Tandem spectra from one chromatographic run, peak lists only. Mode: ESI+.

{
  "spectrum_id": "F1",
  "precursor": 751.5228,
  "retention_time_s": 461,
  "masses": [751.5235, 749.5157, 749.4462, 479.3506, 458.3323, 457.3311, 357.2849, 323.2559, 319.2291],
  "heights": [100, 1, 1, 1, 1, 3, 1, 1, 1]
}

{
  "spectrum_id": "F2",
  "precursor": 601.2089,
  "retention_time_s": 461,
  "masses": [601.2101, 480.1690, 479.1690, 421.1375, 382.1005, 381.0975, 303.1848, 286.2461, 285.2437, 283.2652, 265.2547, 247.2445, 234.0826, 233.0786, 211.2094, 181.1615, 163.1492, 163.0766, 153.1283, 133.0865, 125.0959],
  "heights": [100, 3, 16, 1, 7, 32, 2, 1, 3, 5, 3, 2, 3, 19, 3, 1, 1, 2, 3, 2, 1]
}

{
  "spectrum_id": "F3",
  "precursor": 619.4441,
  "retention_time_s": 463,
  "masses": [619.4440, 617.4262, 558.0211, 541.0120, 540.0092, 477.9934, 475.9967, 455.9913, 415.9751, 413.9787, 393.9719, 373.9659, 351.9629, 331.9559, 321.2422, 319.2260, 291.9374, 289.9436],
  "heights": [100, 3, 11, 3, 30, 11, 6, 6, 4, 3, 6, 1, 2, 2, 2, 1, 1, 2]
}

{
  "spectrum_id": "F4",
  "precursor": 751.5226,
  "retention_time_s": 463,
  "masses": [751.5240, 749.5129, 749.4205, 457.3319],
  "heights": [100, 1, 1, 1]
}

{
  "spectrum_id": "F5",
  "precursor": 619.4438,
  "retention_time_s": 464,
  "masses": [619.4431, 617.4250, 558.0202, 541.0143, 540.0099, 477.9916, 475.9958, 457.9842, 455.9903, 415.9733, 413.9801, 393.9732, 353.9559, 351.9629, 331.9539, 321.2411, 290.9262, 289.9456],
  "heights": [100, 1, 7, 1, 19, 7, 4, 1, 3, 3, 3, 4, 1, 1, 2, 1, 1, 1]
}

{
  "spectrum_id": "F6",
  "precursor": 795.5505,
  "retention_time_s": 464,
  "masses": [795.5491, 607.5641, 606.5529, 538.5215, 483.3068, 337.1049],
  "heights": [100, 1, 1, 1, 1, 2]
}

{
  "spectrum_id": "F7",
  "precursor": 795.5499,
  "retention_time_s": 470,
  "masses": [795.5493, 607.5587, 499.3264, 355.2173, 321.2420],
  "heights": [100, 1, 1, 1, 1]
}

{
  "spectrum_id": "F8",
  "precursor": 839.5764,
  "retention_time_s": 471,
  "masses": [839.5760, 355.2171],
  "heights": [100, 1]
}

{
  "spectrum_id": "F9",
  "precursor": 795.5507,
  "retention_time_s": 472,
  "masses": [795.5496, 607.5662, 606.5554, 502.2646, 501.2630, 355.2802, 355.2214, 325.2040],
  "heights": [100, 1, 1, 1, 2, 1, 1, 1]
}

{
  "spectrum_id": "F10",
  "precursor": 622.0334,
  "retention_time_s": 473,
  "masses": [622.0330, 620.4467, 619.4440, 558.0208, 540.0098, 477.9919, 325.2002, 321.2422],
  "heights": [100, 38, 88, 4, 13, 5, 12, 4]
}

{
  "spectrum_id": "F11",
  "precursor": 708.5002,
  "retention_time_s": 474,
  "masses": [708.4996, 707.4970],
  "heights": [36, 100]
}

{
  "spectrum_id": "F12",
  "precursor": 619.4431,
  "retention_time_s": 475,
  "masses": [619.4433, 558.0205, 541.0103, 540.0093, 477.9915, 475.9949, 457.9851, 455.9901, 415.9740, 413.9775, 393.9716, 351.9647, 331.9541, 289.9421],
  "heights": [100, 4, 1, 10, 4, 2, 1, 2, 2, 1, 2, 1, 1, 1]
}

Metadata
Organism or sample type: Homo sapiens
Mass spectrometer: maXis
Study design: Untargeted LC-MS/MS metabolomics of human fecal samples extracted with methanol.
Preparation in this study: Standard methanol extraction of feces; C18 reversed-phase UHPLC; Bruker maXis Impact Q-TOF, positive mode LC-MS/MS.
Extract: methanol
Material: feces
Method: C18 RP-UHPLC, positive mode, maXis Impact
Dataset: DDW fecal samples
Accession: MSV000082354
